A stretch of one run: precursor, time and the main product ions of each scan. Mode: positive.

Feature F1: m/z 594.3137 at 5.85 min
strong (>30%): 311.1292
medium (5-30%): 329.1404 313.1273 312.1332 142.9399
weak (<5%): 292.8946 291.1465 289.1454 122.9540 120.9576

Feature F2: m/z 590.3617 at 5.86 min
strong (>30%): 311.1288 289.1471 120.9578
medium (5-30%): 341.1341 323.1228 307.1573 290.1494 190.9553 154.9335 142.9402

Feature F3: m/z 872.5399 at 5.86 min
strong (>30%): 311.1308 289.1472
medium (5-30%): 593.2505 588.2970 341.1342 323.1231 290.1491 284.1913 190.9555 120.9580

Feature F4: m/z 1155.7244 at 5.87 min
strong (>30%): 311.1299 289.1472 284.1915
medium (5-30%): 606.3081 593.2515 588.2971 306.1739 301.2191 290.1512 285.1964

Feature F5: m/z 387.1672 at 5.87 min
strong (>30%): 341.1323 190.9555 172.9444 154.9334 136.9228
medium (5-30%): 359.1445 323.1227 305.1121 243.1629 208.9662

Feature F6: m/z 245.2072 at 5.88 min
strong (>30%): 245.2076 77.0179
medium (5-30%): 124.0895 79.0147 59.9928
weak (<5%): 120.0805 70.0597

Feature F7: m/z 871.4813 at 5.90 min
strong (>30%): 289.1473
medium (5-30%): 606.3088 588.2953 341.1344 323.1245 311.1300 290.1505 284.1920 190.9566 120.9581

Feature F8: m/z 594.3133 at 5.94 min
strong (>30%): 311.1294
medium (5-30%): 312.1320 142.9398
weak (<5%): 544.8196 425.0602 329.1403 313.1283 291.1480 289.1475 120.9574

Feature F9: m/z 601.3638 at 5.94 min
strong (>30%): 311.1302
medium (5-30%): 599.2664 598.4180 312.1333 177.1141 142.9390 133.0873
weak (<5%): 329.1400 313.1273 89.0597

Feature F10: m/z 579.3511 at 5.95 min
strong (>30%): 311.1295 293.2228
medium (5-30%): 327.2009 312.1317 294.2251 235.1714 177.1147 142.9413 133.0874 89.0619

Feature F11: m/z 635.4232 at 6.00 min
strong (>30%): 365.2446 293.2232 276.1936 133.0875 89.0609
medium (5-30%): 588.3531 311.1319 221.1399 177.1145 163.0768

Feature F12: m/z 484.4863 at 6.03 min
strong (>30%): 405.2621 311.1231 214.2533
medium (5-30%): 407.2701 406.2667 255.2158 254.2091 215.2569 133.0861 89.0574

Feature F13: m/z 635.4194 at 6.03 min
strong (>30%): 365.2417
medium (5-30%): 399.2168 381.2080 366.2440 311.1257 293.2206 276.1952 177.1128 133.0877 89.0608

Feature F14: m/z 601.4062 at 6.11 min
strong (>30%): 601.4018 277.2164 233.1902
medium (5-30%): 545.2045 311.1254 278.2171 234.1882 147.0806 135.0804 121.0644

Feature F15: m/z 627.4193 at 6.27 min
strong (>30%): 625.3928 177.1126 133.0862 89.0601
medium (5-30%): 221.1387 199.1246 155.0995 147.0804 124.0812 102.0681

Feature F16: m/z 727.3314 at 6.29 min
strong (>30%): 727.3311
weak (<5%): 628.4016 627.3989 626.3981 625.3940 607.3843

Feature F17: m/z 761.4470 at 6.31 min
strong (>30%): 665.4665 664.4635 647.4370
medium (5-30%): 669.4192 666.4697 648.4403 277.2171 177.1124 133.0861 89.0602

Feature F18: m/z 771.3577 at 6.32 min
strong (>30%): 771.3578
weak (<5%): 672.4263 671.4261 670.4220 669.4191 651.4089 277.2169

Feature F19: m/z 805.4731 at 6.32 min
strong (>30%): 713.4456 709.4932 708.4897
medium (5-30%): 710.4958 692.4669 691.4634 277.2169 177.1125 133.0861 89.0601

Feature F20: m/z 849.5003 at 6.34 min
strong (>30%): 753.5200 752.5164 581.3845
medium (5-30%): 757.4733 754.5231 736.4939 735.4897 277.2171 177.1129 133.0862

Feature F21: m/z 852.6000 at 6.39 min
strong (>30%): 582.3884 581.3849
medium (5-30%): 757.4725 753.5201 752.5176 583.3913 399.2177 328.1809 310.1728 272.2230

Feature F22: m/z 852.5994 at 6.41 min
strong (>30%): 582.3884 581.3846
medium (5-30%): 757.4721 753.5216 752.5168 599.3941 346.1909 328.1811 316.1873 310.1732

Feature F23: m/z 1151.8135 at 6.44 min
strong (>30%): 610.3864 609.3830
medium (5-30%): 611.3879 316.1865 294.2054
weak (<5%): 605.3698 604.3710 603.3663 317.1891 295.2092

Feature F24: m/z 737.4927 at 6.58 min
strong (>30%): 277.2194 233.1929 177.1143 133.0875 89.0609
medium (5-30%): 221.1407 175.0986 165.0926 147.0823 121.0663

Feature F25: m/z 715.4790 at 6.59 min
strong (>30%): 277.2194 233.1927 177.1144 133.0874 89.0609
medium (5-30%): 221.1409 175.0988 165.0932 147.0821 121.0662

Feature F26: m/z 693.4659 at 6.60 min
strong (>30%): 277.2194 233.1927 177.1142 133.0875 89.0611
medium (5-30%): 278.2231 221.1412 165.0930 147.0821 121.0661

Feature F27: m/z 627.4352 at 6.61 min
strong (>30%): 277.2241 233.1965 177.1173 133.0896 121.0682 89.0623
medium (5-30%): 234.1997 221.1447 165.0956 147.0846

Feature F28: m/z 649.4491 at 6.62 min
strong (>30%): 277.2238 233.1965 177.1170 133.0896 121.0683 89.0623
medium (5-30%): 234.1997 221.1445 165.0954 147.0844

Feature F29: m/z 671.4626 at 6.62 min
strong (>30%): 277.2237 233.1963 177.1172 133.0896 89.0624
medium (5-30%): 221.1446 165.0956 155.1034 147.0842 121.0681

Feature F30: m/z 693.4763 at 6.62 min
strong (>30%): 277.2233 233.1962 177.1172 133.0896 89.0625
medium (5-30%): 278.2271 221.1441 165.0953 147.0844 121.0679

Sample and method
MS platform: maXis
Run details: run type: blank; method: C18 RP-UHPLC, Bruker maXis Impact
Project: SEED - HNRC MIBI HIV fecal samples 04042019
